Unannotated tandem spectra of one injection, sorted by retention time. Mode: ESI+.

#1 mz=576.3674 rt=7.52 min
99.0851 1
103.0807 2
108.0906 1
117.0939 2
131.0750 3
175.1356 3
219.1275 1
233.1769 1
357.2550 1
375.2044 1
433.2376 1
488.3319 1
491.2828 1
540.3615 9
540.8549 4
541.3694 2
541.8624 1
547.3702 2
547.8725 1
548.3738 2
550.3188 1
574.3925 1
576.3689 100

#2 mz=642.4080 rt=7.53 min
99.0849 1
103.0433 2
115.0799 1
117.0963 5
131.0745 3
133.0886 2
165.0951 4
175.1352 3
186.1260 1
233.1801 3
314.2004 2
331.2180 1
333.1472 2
391.1990 2
429.2888 1
449.2450 1
465.3665 2
469.3668 6
470.3712 3
539.2725 1
606.3970 3
606.8930 3
613.4038 4
613.9072 3
627.3749 2
642.4082 100

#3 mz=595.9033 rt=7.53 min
99.0852 26
103.0439 27
103.0817 15
117.0947 100
131.0758 45
157.1267 17
175.1366 54
186.1283 15
233.1785 30
313.1993 28
357.2534 15
361.1888 47
389.2535 20
419.2285 34
429.2903 17
457.3331 22
462.2617 23
477.2675 19
525.3404 19
535.3065 24
562.3680 98
562.8763 66
563.3673 16
569.3787 78
569.8795 34
592.3894 38
593.3580 24

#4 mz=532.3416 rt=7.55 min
103.0794 2
117.0947 2
131.0750 8
175.1374 1
201.0990 1
331.2104 1
385.2090 1
389.2539 2
403.2302 1
443.2534 1
447.2974 2
461.2652 1
496.3316 43
496.8337 25
497.3362 11
497.8356 2
519.3160 1
530.3594 1
532.3418 100

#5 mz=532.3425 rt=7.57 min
103.0804 1
117.0949 1
131.0750 9
137.0981 1
175.1355 1
259.1419 1
331.2153 2
345.1876 1
389.2574 2
390.2501 1
403.2312 1
467.8168 1
496.3323 49
496.7871 2
496.8350 30
497.2384 1
497.3351 10
497.8394 2
505.3381 2
519.3137 1
528.9897 1
530.3709 1
532.3432 100

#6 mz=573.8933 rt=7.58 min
81.0356 45
103.0447 51
103.0808 31
117.0971 100
157.1303 30
161.0860 27
175.1378 60
176.1423 25
217.1982 38
233.1793 52
317.1609 29
375.1999 72
389.2549 29
429.2807 27
433.2411 88
491.2871 96
540.3557 71
540.8657 43
545.3635 34
547.3671 94
547.8665 58
549.3316 68
550.3329 31
570.3871 50
570.8835 29
571.3381 32
572.3382 50

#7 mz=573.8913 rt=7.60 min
89.0637 43
97.0702 31
103.0441 62
115.0800 29
117.0955 87
175.1375 62
186.1292 29
245.1241 33
313.2009 34
331.2095 41
375.2009 61
433.2443 91
447.3004 31
481.3651 29
491.2821 59
540.3621 52
540.8566 47
547.3643 100
547.8743 36
549.3167 34
551.3199 39
570.8845 40
571.3721 32
572.3422 31

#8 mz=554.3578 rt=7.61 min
87.0490 1
117.0574 2
117.0960 2
131.0754 4
133.0923 1
157.1262 2
175.1373 2
313.1989 1
331.1711 2
389.2166 2
447.2860 2
469.3404 1
517.3060 1
518.3411 4
518.8552 2
519.3515 1
525.3528 7
525.8622 4
526.3607 1
551.2844 1
554.3564 100

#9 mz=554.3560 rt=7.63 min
59.0569 1
87.0490 1
99.0844 1
117.0598 1
117.0960 2
131.0750 2
133.0900 1
175.1406 1
194.0892 1
255.1585 1
313.2021 1
331.2179 1
371.2367 1
387.2399 1
389.2205 1
389.2514 1
447.2580 2
487.3243 1
505.3297 1
518.3484 1
518.8586 1
525.3546 5
525.8514 2
526.3552 1
551.3956 1
554.3553 100

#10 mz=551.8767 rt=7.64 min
99.0859 44
117.0951 78
131.0749 26
175.1370 58
331.1757 56
331.2150 25
389.2148 42
389.2534 28
429.2866 24
447.2539 51
487.3320 27
505.2979 26
518.3419 46
518.8515 26
525.3527 100
525.8543 68
526.3519 39
549.3567 39

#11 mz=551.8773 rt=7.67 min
59.0556 21
99.0844 21
115.0797 23
117.0596 19
117.0968 35
131.0755 24
157.1266 24
175.1325 31
184.0774 28
313.1978 27
331.1791 37
371.2502 20
389.2331 29
447.2651 40
487.3037 20
505.2988 38
516.3448 23
525.3517 100
525.8601 90
549.3461 20

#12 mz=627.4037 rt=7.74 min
99.0863 1
103.0431 1
108.0905 1
115.0805 1
117.0969 3
131.0743 3
157.1091 1
157.1217 1
175.1361 3
233.1790 2
255.1595 1
303.1429 1
313.2003 1
317.1819 2
335.1924 3
361.1812 1
371.2398 1
389.2489 1
419.2335 1
477.2709 1
505.3462 1
535.3049 1
536.3144 1
591.3921 2
591.8953 2
592.3945 1
593.3507 2
598.4012 1
598.9001 1
624.3709 1
627.4026 100

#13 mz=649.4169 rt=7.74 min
108.0907 1
117.0963 4
131.0751 2
133.0896 1
157.1033 1
157.1281 2
163.1008 1
175.1363 3
186.1278 1
233.1781 1
255.1582 1
313.2007 1
335.2581 4
336.2634 2
347.1757 2
371.2381 1
389.2506 1
405.2134 2
447.2946 1
463.2466 2
471.3541 1
471.3896 2
472.3812 1
521.2947 2
579.3345 1
613.4007 2
613.9034 2
620.4203 2
620.9106 2
621.4164 1
637.3732 2
647.4019 2
649.4157 100

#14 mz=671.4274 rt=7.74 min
81.0359 1
103.0432 2
117.0966 5
131.0746 2
133.0898 2
175.1340 4
186.1288 3
233.1762 2
255.1596 1
313.2004 2
315.1421 2
317.1829 1
333.1508 1
348.2871 11
349.2933 2
391.1924 2
449.2343 2
505.3369 1
565.3181 1
566.3230 2
635.4156 3
635.9153 1
636.3795 1
642.4148 3
643.4391 1
669.3655 1
669.4125 1
671.4280 100

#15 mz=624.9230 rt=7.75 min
87.0494 35
99.0844 21
103.0431 29
115.0811 17
117.0949 67
131.0746 24
157.1234 25
175.1374 49
186.1280 22
233.1776 26
303.1448 15
313.1988 25
323.2035 15
335.1924 26
361.1867 49
389.2510 23
419.2275 49
477.2635 39
478.2683 20
535.3116 27
540.0076 17
591.3884 51
591.8943 26
592.4013 14
593.3517 42
594.3594 24
598.3991 46
598.9034 31
621.4288 39
621.9233 14
622.0259 100
622.4028 19
622.4685 23
623.3737 20

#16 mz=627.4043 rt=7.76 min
59.0578 1
81.0368 1
99.0860 1
103.0436 2
108.0913 1
115.0784 1
117.0958 3
157.1070 1
175.1368 2
233.1778 1
291.2151 1
303.1409 1
313.1990 1
317.1787 1
331.2144 1
335.1923 1
361.1845 2
362.1859 1
371.2436 1
389.2512 1
419.2271 2
447.2915 1
477.2676 1
535.3114 2
591.3917 1
591.8901 1
593.3492 1
594.3618 1
598.3974 3
598.9041 1
599.4026 1
625.4033 1
627.4022 100

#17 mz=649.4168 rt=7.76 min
87.0485 1
99.0859 1
117.0951 5
131.0758 2
133.0910 2
157.1270 1
163.1037 1
175.1384 2
186.1264 1
233.1763 2
255.1630 1
313.1980 2
335.2552 5
336.2628 1
347.1714 1
389.2540 1
405.2175 2
463.2599 1
471.3771 7
472.3847 3
505.3388 1
521.2849 1
579.3376 1
613.4048 2
613.9005 1
614.4003 1
620.4128 3
620.9127 2
621.4261 1
637.3826 2
646.4161 1
647.3565 1
647.4087 3
647.4512 2
647.9137 1
649.4161 100

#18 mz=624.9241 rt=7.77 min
99.0841 24
103.0442 27
108.0914 17
117.0955 85
118.0984 13
119.0735 11
131.0751 13
147.0693 11
175.1371 60
186.1294 24
205.1118 24
233.1757 25
255.1570 12
313.2007 15
314.2018 11
317.1782 12
361.1835 28
389.2569 30
419.2258 40
447.2946 19
477.2691 30
535.3116 20
536.2997 12
591.3862 32
591.8954 15
593.3524 24
598.3989 38
598.9013 28
599.4041 17
621.4143 80
621.9142 14
622.0272 100
622.4071 11
623.0390 16

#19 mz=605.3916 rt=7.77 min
81.0365 1
87.0501 1
103.0435 1
108.0900 1
117.0955 3
131.0735 1
157.1279 1
165.0950 8
175.1374 2
233.1806 1
255.1581 1
313.2031 1
317.1599 1
331.2121 1
371.2448 1
375.2019 2
389.2512 1
429.2857 1
431.3901 1
433.2450 2
487.3305 1
491.2812 2
547.3662 1
549.3239 1
550.3273 1
563.3750 1
569.3771 2
569.8807 1
570.3925 1
576.3832 2
576.8859 2
602.0460 1
602.3892 1
602.7170 1
603.4119 1
605.3900 100

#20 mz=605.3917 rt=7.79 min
87.0489 2
99.0850 1
103.0439 2
117.0955 3
131.0754 1
133.0870 1
137.1122 1
157.1082 1
165.0939 6
166.0976 1
175.1359 2
176.1394 1
186.1292 1
233.1763 2
255.1599 1
313.2036 1
317.1578 1
357.1896 1
375.2011 3
389.2507 1
431.3969 1
433.2398 1
447.2918 1
487.3355 1
491.2825 1
549.3114 1
569.8881 1
576.3879 2
576.8787 2
577.3911 1
579.2681 1
602.3845 1
602.7109 1
603.4059 1
605.3901 100

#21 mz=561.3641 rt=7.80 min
81.0363 2
117.0932 2
131.0744 8
175.1353 2
345.1896 2
389.2602 1
403.2338 3
519.3031 3
525.3525 41
525.8544 23
526.3580 7
526.8542 3
558.0316 3
558.3687 4
558.6880 3
559.3674 3
561.3627 100

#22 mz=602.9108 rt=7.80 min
87.0494 26
99.0840 44
103.0430 45
115.0816 25
117.0953 100
131.0729 21
157.1076 21
161.0850 26
165.0946 40
175.1363 67
219.1293 22
233.1727 24
234.1797 26
273.1724 19
317.1659 22
331.2192 28
375.2065 26
389.2509 21
431.2216 20
433.2402 58
447.2951 19
491.2877 53
505.3365 21
549.3257 64
569.3818 19
569.8739 18
576.3889 75
576.8792 35
577.3875 22
599.3994 61
599.9006 46
601.3688 24

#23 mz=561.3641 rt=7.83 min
117.0951 3
131.0740 14
175.1404 3
389.2527 2
525.3538 45
525.8546 17
526.3607 12
526.8689 3
558.0238 11
558.3595 13
558.6891 9
559.0330 5
559.3231 2
559.3776 6
561.3641 100

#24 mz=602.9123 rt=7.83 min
87.0476 26
103.0458 30
117.0953 51
118.1001 23
135.1212 19
165.0931 24
175.1412 41
313.2053 18
317.1553 20
331.2133 18
375.1989 40
389.2574 22
433.2525 25
491.2832 34
505.3381 18
543.0103 18
549.3153 31
569.3812 26
576.8904 20
599.4020 100
599.9059 41
601.3666 39

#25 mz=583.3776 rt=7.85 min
117.0602 2
117.0963 2
131.0749 1
157.1275 2
175.1356 1
331.1740 1
371.2255 1
389.2221 2
389.2581 1
447.2578 2
447.2973 1
448.2588 1
505.2965 2
506.3022 1
526.3354 1
547.3638 1
554.3785 3
554.8770 4
555.3768 1
583.3772 100

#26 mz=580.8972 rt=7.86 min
87.0475 23
117.0596 32
117.0944 48
131.0732 24
175.1345 28
186.1279 21
233.1807 22
331.1767 28
371.2357 19
389.2196 46
447.2619 45
448.2636 19
487.3244 20
505.2999 47
506.3012 25
547.3619 27
554.3759 100
554.8784 39
555.3798 36
563.3423 38
577.3812 35
577.8882 31
578.3828 29
579.3463 20

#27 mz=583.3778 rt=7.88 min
117.0615 1
117.0963 3
175.1363 2
313.2007 1
331.1743 1
389.2215 1
389.2550 1
447.2584 2
505.2968 1
528.0143 1
547.3664 1
554.3696 4
554.8747 3
555.3871 2
555.8845 1
563.3349 3
583.3771 100

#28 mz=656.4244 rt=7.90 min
103.0443 2
103.0811 2
117.0952 7
131.0754 10
157.1252 2
175.1383 5
186.1248 1
233.1791 2
313.1989 2
429.2842 2
596.7179 2
620.4107 8
620.9211 6
621.4201 2
651.4029 2
654.4574 2
656.4231 100

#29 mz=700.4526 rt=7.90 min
87.0507 2
103.0433 1
115.0809 1
117.0951 6
131.0757 3
133.0898 1
147.0708 1
157.1103 2
175.1377 4
184.0748 1
186.1301 2
233.1798 3
235.1156 1
253.1359 1
255.1594 2
331.2202 1
333.1539 2
389.2580 2
447.2890 1
565.3190 2
664.4536 2
664.9471 2
671.4485 2
681.4048 2
697.4299 1
698.9325 1
700.4515 100

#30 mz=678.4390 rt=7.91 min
87.0490 2
99.0854 1
103.0419 2
108.0919 1
115.0791 1
117.0960 5
131.0747 4
157.1262 1
175.1366 6
186.1264 2
233.1815 2
291.2198 1
313.1998 1
371.2433 1
389.2534 1
463.2475 1
521.2955 2
579.3394 3
580.3370 1
637.3702 1
638.3809 1
642.4258 4
642.9294 2
643.4365 2
649.4359 1
675.4263 3
676.4120 6
678.4380 100

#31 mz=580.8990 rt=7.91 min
117.0617 57
117.0956 49
131.0734 100
157.1091 39
175.1381 47
331.1774 59
389.2213 98
447.2600 58
448.2925 42
505.3037 88
547.3766 40
554.3733 93
554.8796 40
555.3736 37
563.3505 56
577.3859 88

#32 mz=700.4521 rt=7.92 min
81.0351 1
87.0506 1
99.0859 2
103.0437 1
115.0800 1
117.0950 7
131.0754 2
133.0894 2
157.1074 1
158.0780 1
175.1380 4
177.1158 1
184.0804 1
186.1275 1
233.1777 1
255.1573 1
291.2221 1
314.2028 1
333.1524 1
372.2370 1
389.2513 2
391.1889 1
429.2888 1
447.2945 2
449.2362 1
507.2797 2
563.3738 1
565.3147 1
566.3312 1
623.3605 2
664.9410 1
671.4443 2
671.9492 1
681.4050 2
698.3755 1
700.4511 100

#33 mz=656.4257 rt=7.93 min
81.0373 1
99.0857 2
103.0422 1
117.0969 3
131.0740 2
157.1078 1
175.1368 3
233.1786 2
234.1818 1
255.1601 1
291.2147 1
313.2018 2
331.2150 1
361.1707 1
419.2250 2
429.2816 1
447.2803 1
477.2713 1
535.3051 2
563.3758 1
593.3574 1
596.3898 1
620.4094 2
620.9218 2
621.4195 1
627.4128 1
627.9235 2
651.3922 1
652.4186 1
656.4250 100

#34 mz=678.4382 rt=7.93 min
87.0488 1
99.0875 1
103.0444 1
103.0792 1
117.0959 5
131.0755 1
133.0893 1
147.0671 1
157.1055 1
175.1369 4
186.1292 1
215.1684 1
233.1790 2
255.1585 1
313.2024 1
331.2130 2
347.1696 2
371.2475 1
389.2549 1
405.2132 2
429.2803 1
447.2957 1
463.2564 2
521.2977 2
579.3395 1
637.3807 2
642.4314 2
643.4200 1
649.4269 1
649.9340 2
675.4402 1
676.4201 2
678.4379 100

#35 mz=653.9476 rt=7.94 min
89.0642 24
101.0659 25
103.0443 48
103.0837 22
115.0786 26
117.0957 100
119.0761 27
131.0744 48
157.1088 28
157.1269 32
175.1368 67
186.1260 30
233.1771 64
291.2183 21
313.1978 21
331.2042 24
361.1887 49
419.2293 29
447.3008 24
477.2752 36
535.3089 22
592.0600 20
593.3530 40
620.4092 45
620.9127 35
627.4192 43
627.9313 41
650.4376 41
650.9327 25
651.0847 28
651.3842 71
652.4022 33

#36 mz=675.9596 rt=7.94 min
81.0376 20
103.0437 48
108.0892 20
115.0803 21
117.0957 100
133.0898 30
157.1271 23
163.1030 22
175.1354 74
233.1771 43
234.1832 18
291.2160 21
313.2086 20
331.2060 21
371.2378 20
389.2532 19
405.2098 25
429.2790 23
448.2975 19
463.2534 27
521.2979 30
579.3438 23
637.3762 31
642.4201 29
649.4485 16
649.9359 34
650.4376 17
672.3879 24
672.4474 68
672.9525 44
673.4445 23

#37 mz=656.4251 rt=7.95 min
81.0352 1
99.0864 1
103.0439 1
117.0956 4
118.0985 1
133.0908 1
147.0677 1
157.1099 1
175.1392 3
186.1268 1
205.1116 1
233.1737 1
303.1449 1
313.2031 1
331.2070 1
361.1866 2
389.2552 1
390.2658 1
419.2269 1
420.2325 1
447.2952 1
477.2675 2
478.2707 1
505.3335 1
535.3089 1
536.3264 1
593.3482 1
596.7263 1
620.4115 1
621.4084 1
627.4290 1
627.9271 2
628.4216 1
651.3904 2
656.4234 100

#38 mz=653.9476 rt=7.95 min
87.0491 19
99.0844 24
103.0439 38
115.0800 44
117.0945 92
131.0747 33
147.0701 18
157.1258 37
175.1382 74
176.1397 22
186.1298 33
205.1109 22
233.1780 77
255.1575 24
303.1414 22
313.2006 23
331.2099 31
361.1847 34
389.2557 39
419.2274 47
447.2978 26
477.2711 42
478.2681 24
535.3125 21
593.3532 52
596.0656 20
621.4283 20
627.4261 62
627.9228 30
650.4309 42
650.9274 39
651.0730 19
651.3947 100
652.3980 27

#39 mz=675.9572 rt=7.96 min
81.0363 10
99.0837 15
101.1014 12
103.0452 24
117.0952 62
131.0747 27
133.0888 12
157.1268 18
175.1378 78
186.1298 12
233.1780 28
249.1338 11
291.2245 15
313.2015 18
331.2149 11
347.1687 17
389.2572 22
405.2173 12
447.3008 18
459.2781 10
463.2562 11
487.3202 15
521.2917 23
579.3302 31
580.3464 17
637.3725 21
649.4329 12
649.9381 16
672.4465 100
672.9488 41
673.4553 22
674.4131 14

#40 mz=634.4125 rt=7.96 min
87.0487 2
99.0847 1
103.0436 1
108.0909 1
117.0954 4
131.0757 1
157.1264 2
161.0882 1
175.1370 4
186.1267 1
233.1779 2
313.2041 1
337.2379 1
371.2376 1
375.1940 1
389.2441 2
433.2433 1
447.3008 1
491.2857 1
549.3197 1
563.3657 1
598.3496 1
598.3981 1
598.8900 1
605.4117 2
605.9152 2
607.3696 1
608.3650 1
631.4001 1
631.4527 2
632.4646 1
634.4105 100

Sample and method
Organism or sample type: Mus musculus
Acquired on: impact
Study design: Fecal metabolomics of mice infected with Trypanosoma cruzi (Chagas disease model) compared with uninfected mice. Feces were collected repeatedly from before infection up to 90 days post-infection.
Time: day 28 post-infection
Health: healthy
Extract: 50% methanol
Latitude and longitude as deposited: 32.84 N, 117.26 W
Infection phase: post
Treatment: uninfected control
Material: feces
Method: LC-MS C18 positive ESI, maXis Impact
Accession: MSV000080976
